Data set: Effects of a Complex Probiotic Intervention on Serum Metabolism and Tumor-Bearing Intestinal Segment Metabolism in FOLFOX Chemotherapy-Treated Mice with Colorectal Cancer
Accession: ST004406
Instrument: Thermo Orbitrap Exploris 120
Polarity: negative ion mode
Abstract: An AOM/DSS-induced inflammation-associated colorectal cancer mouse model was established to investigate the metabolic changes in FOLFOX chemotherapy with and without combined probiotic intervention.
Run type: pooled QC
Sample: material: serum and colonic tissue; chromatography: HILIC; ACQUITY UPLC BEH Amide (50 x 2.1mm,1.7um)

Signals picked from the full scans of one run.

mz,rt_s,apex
141.016,11,4.1e6
666.057,12,2.8e7
353.825,12,3.9e6
117.020,13,4.9e7
335.058,13,9.2e6
204.980,13,7.5e6
98.949,13,7.5e6
489.276,13,5.2e6
245.012,13,3.6e6
465.303,14,1.8e9
172.991,14,6.7e8
187.006,14,4.8e8
201.022,14,1.4e8
188.985,14,1.2e8
479.318,14,6.9e7
265.147,14,4.3e7
477.302,14,3.9e7
333.006,14,3.7e7
349.001,14,3.4e7
493.334,14,2.9e7
203.001,14,2.4e7
468.301,14,2.2e7
463.287,14,1.5e7
293.178,14,1.3e7
93.034,14,1.1e7
491.318,14,1.0e7
505.333,14,7.7e6
363.017,14,7.4e6
259.082,14,6.2e6
153.019,14,6.1e6
309.173,14,5.8e6
337.037,14,5.8e6
547.305,14,5.4e6
107.050,14,5.0e6
173.990,14,4.2e6
353.199,14,4.0e6
109.029,14,2.4e6
325.183,14,2.0e8
311.167,14,1.9e8
321.042,14,1.4e8
339.198,14,1.3e8
481.297,14,6.1e6
247.027,14,4.5e6
245.048,14,3.8e6
353.032,14,3.4e6
509.328,14,2.4e6
297.152,15,5.5e7
425.010,15,1.6e7
446.992,15,1.5e7
188.001,15,1.2e7
79.957,15,1.0e7
462.966,15,9.2e6
126.904,15,7.3e6
132.045,15,5.8e6
323.167,15,2.3e6
309.152,15,2.3e6
212.001,16,2.5e9
223.027,16,3.1e8
239.059,16,2.9e8
165.040,16,2.0e8
313.077,16,1.8e8
297.046,16,5.8e7
224.026,16,4.1e7
240.058,16,4.0e7
112.985,16,3.3e7
91.022,16,3.2e7
225.024,16,3.0e7
241.055,16,2.9e7
574.449,16,2.8e7
166.040,16,2.1e7
588.464,16,1.6e7
298.045,16,1.4e7
299.025,16,1.2e7
373.044,16,1.1e7
746.165,16,1.1e7
299.042,16,9.4e6
820.183,16,8.6e6
149.009,16,8.1e6
371.064,16,7.6e6
895.203,16,7.1e6
894.202,16,6.6e6
672.146,16,6.4e6
79.955,16,5.4e6
560.434,16,5.2e6
968.219,16,4.5e6
1010.754,16,4.5e6
498.099,16,3.8e6
315.057,16,3.5e6
470.068,16,3.3e6
375.023,16,2.4e6
92.021,16,2.4e6
206.996,16,2.3e6
653.299,16,3.4e7
602.444,16,2.4e7
677.533,16,1.4e7
425.162,16,1.4e7
217.017,16,1.3e7
679.548,16,1.1e7
616.459,16,1.1e7
651.518,16,1.0e7
675.517,16,9.4e6
653.533,16,7.6e6
699.517,16,7.2e6
701.533,16,6.2e6
447.062,16,5.7e6
627.518,16,5.1e6
233.011,16,4.2e6
723.518,16,4.1e6
703.548,16,2.9e6
181.991,17,4.3e7
158.060,17,4.0e7
279.994,17,3.1e6
279.232,18,2.6e9
281.247,18,2.4e9
327.232,18,1.2e9
303.232,18,8.6e8
283.263,18,4.9e8
561.487,18,1.3e8
305.247,18,1.1e8
563.502,18,1.0e8
309.279,18,9.6e7
559.471,18,7.4e7
537.487,18,6.8e7
535.471,18,5.8e7
307.263,18,5.5e7
269.247,18,2.7e7
297.243,18,1.8e7
585.487,18,1.8e7
311.295,18,1.6e7
297.279,18,1.3e7
429.193,18,9.7e6
533.456,18,9.2e6
557.455,18,7.1e6
774.540,18,6.8e6
509.455,18,6.5e6
367.357,18,6.1e6
362.236,18,4.5e6
333.278,18,3.2e6
199.169,18,2.7e6
816.572,19,4.3e7
840.572,19,1.5e7
228.204,19,5.1e6
237.148,19,3.5e6
776.555,19,2.5e6
847.578,20,1.4e7
819.547,20,1.3e7
146.965,20,3.6e6
867.547,20,3.6e6
761.578,20,3.0e6
363.250,20,2.5e6
249.006,21,1.0e7
1040.819,21,4.5e6
1066.835,21,3.8e6
427.268,21,3.5e6
429.284,21,2.6e6
1090.834,21,2.4e6
1084.790,21,2.3e6
254.980,22,7.9e7
377.235,22,8.8e6
375.219,22,8.6e6
627.460,22,2.9e6
175.024,22,2.7e6
429.194,22,8.0e6
589.518,22,3.9e6
673.444,22,3.7e6
327.232,23,5.5e8
561.487,23,6.5e7
559.471,23,4.8e7
537.487,23,3.5e7
301.216,23,2.1e7
655.470,23,1.9e7
344.152,23,1.6e7
631.470,23,1.5e7
565.518,23,1.4e7
607.470,23,1.2e7
583.470,23,9.7e6
585.486,23,9.7e6
539.503,23,9.2e6
609.486,23,8.6e6
657.483,23,6.2e6
629.452,23,4.1e6
279.206,23,3.7e6
587.501,23,3.5e6
182.045,23,2.7e6
567.532,23,2.2e6
605.454,23,2.1e6
255.232,24,1.5e9
253.216,24,1.7e8
277.216,24,1.2e8
535.471,24,5.0e7
427.178,24,4.1e7
511.471,24,3.2e7
263.022,24,2.4e7
241.216,24,1.9e7
533.456,24,1.1e7
557.454,24,9.0e6
251.201,24,8.8e6
351.219,24,8.1e6
509.456,24,7.0e6
581.453,24,3.8e6
325.216,24,3.4e6
275.200,24,3.1e6
239.200,24,2.7e6
167.061,24,2.6e6
227.201,24,1.1e8
317.211,24,8.2e7
199.169,24,2.2e7
347.258,24,2.1e7
225.185,24,1.9e7
223.169,24,1.3e7
171.056,24,9.9e6
249.185,24,9.2e6
403.268,24,5.4e6
213.185,24,2.6e6
319.227,25,1.3e9
343.226,25,1.5e8
345.242,25,2.7e7
321.242,25,2.1e7
171.138,25,5.3e6
197.154,25,4.8e6
248.079,25,4.0e6
765.555,25,2.4e6
297.242,26,7.1e7
295.227,26,6.6e7
157.123,26,4.8e7
883.530,26,2.2e7
271.227,26,2.1e7
299.258,26,2.0e7
293.211,26,8.9e6
169.123,26,6.9e6
747.515,26,5.2e6
773.531,26,5.1e6
183.138,26,4.2e6
359.221,26,4.2e6
205.034,26,3.8e6
221.154,26,3.5e6
775.545,26,2.6e6
254.071,26,2.4e6
129.055,26,4.0e8
241.180,26,2.7e7
335.221,26,2.5e7
279.195,26,9.9e6
267.195,26,7.9e6
269.211,26,7.2e6
361.236,26,2.1e6
333.206,26,2.1e6
431.209,27,3.3e7
239.164,27,2.6e7
447.133,27,9.5e6
158.201,27,8.4e6
185.117,27,7.8e6
758.575,27,7.7e6
143.107,27,4.2e6
187.133,27,4.1e6
839.528,27,2.9e6
94.980,28,2.8e6
243.195,28,2.8e6
780.480,28,2.6e6
443.173,28,2.3e6
196.028,28,2.1e6
78.919,28,1.1e8
297.133,28,9.1e6
761.579,28,5.0e6
213.149,28,4.6e6
251.128,28,3.2e6
379.057,28,2.4e6
377.059,28,2.4e6
781.483,28,2.1e6
80.916,29,1.2e8
202.050,29,3.4e7
313.237,29,5.5e6
357.154,29,2.6e6
866.506,29,2.5e6
215.164,29,2.3e6
78.919,30,9.3e7
115.040,30,8.7e7
253.143,30,4.9e6
207.102,30,4.4e6
815.528,30,3.9e6
359.185,31,4.8e6
423.237,31,3.7e6
762.582,31,2.2e6
141.016,32,3.2e6
315.253,32,2.9e6
113.024,32,4.0e6
904.642,32,2.6e6
876.609,33,4.5e6
183.065,33,3.8e6
906.660,33,2.8e6
151.051,33,2.6e6
187.133,33,2.5e6
878.629,33,2.1e6
912.573,33,2.1e6
892.603,34,9.4e7
890.588,34,2.1e7
149.060,34,4.8e6
824.577,34,4.2e6
99.179,34,3.8e6
115.076,34,3.7e6
852.609,34,3.6e6
101.024,34,3.0e6
895.577,34,2.7e6
848.578,34,2.5e6
888.571,34,2.3e6
868.603,34,1.1e8
111.019,34,3.9e7
802.572,34,1.2e7
248.079,34,9.4e6
96.512,34,4.4e6
878.585,34,3.4e6
871.579,34,3.0e6
96.623,34,2.3e6
800.555,34,2.2e6
864.572,35,1.2e8
774.541,35,6.1e7
772.525,35,1.4e7
804.586,35,8.6e6
96.064,35,5.2e6
854.584,35,4.2e6
760.525,35,4.1e6
867.547,35,2.9e6
96.175,35,2.7e6
86.060,35,2.4e6
843.549,35,2.4e6
345.206,35,2.1e6
840.572,36,8.9e7
746.510,36,8.0e7
750.541,36,4.6e7
748.524,36,3.3e7
776.555,36,3.1e7
778.571,36,1.4e7
781.591,36,4.0e6
93.397,36,3.6e6
82.946,36,3.4e6
858.619,36,3.1e6
736.525,36,2.3e6
844.603,36,1.3e8
722.510,36,4.8e7
842.586,36,4.2e7
752.555,36,1.7e7
790.534,36,1.3e7
90.730,36,5.7e6
93.845,36,5.3e6
788.518,36,5.2e6
241.082,36,3.5e6
847.579,36,3.5e6
93.957,36,2.7e6
80.279,36,2.1e6
830.587,37,5.9e6
101.024,37,5.1e6
816.573,38,2.4e8
90.842,38,4.9e6
90.954,38,2.9e6
821.560,38,2.8e6
814.557,38,2.8e6
819.549,38,6.3e6
501.299,38,2.2e6
762.504,39,3.5e7
742.536,39,2.9e7
766.536,39,2.6e7
738.505,39,2.3e7
728.556,39,1.8e7
726.541,39,1.7e7
698.510,39,1.5e7
700.525,39,1.4e7
740.519,39,1.4e7
724.523,39,1.4e7
780.587,39,9.0e6
753.559,39,8.0e6
319.226,39,6.5e6
329.174,39,6.0e6
756.588,39,5.4e6
101.024,39,5.2e6
327.231,39,4.8e6
212.001,39,3.0e6
782.598,39,2.2e6
281.247,39,2.8e7
279.232,39,2.8e7
255.232,39,2.4e7
714.505,39,1.9e7
792.574,39,1.7e7
716.520,39,9.8e6
283.263,39,9.2e6
165.055,39,6.5e6
188.071,39,6.5e6
171.102,39,5.9e6
271.190,39,4.1e6
333.206,39,3.8e6
331.190,39,3.8e6
463.341,39,3.4e6
307.093,39,3.1e6
303.232,39,2.8e6
860.562,39,2.5e6
509.237,39,2.3e6
287.221,39,2.3e6
253.216,39,2.2e6
285.206,39,2.2e6
75.008,39,2.2e6
89.024,40,1.2e7
121.029,40,6.0e6
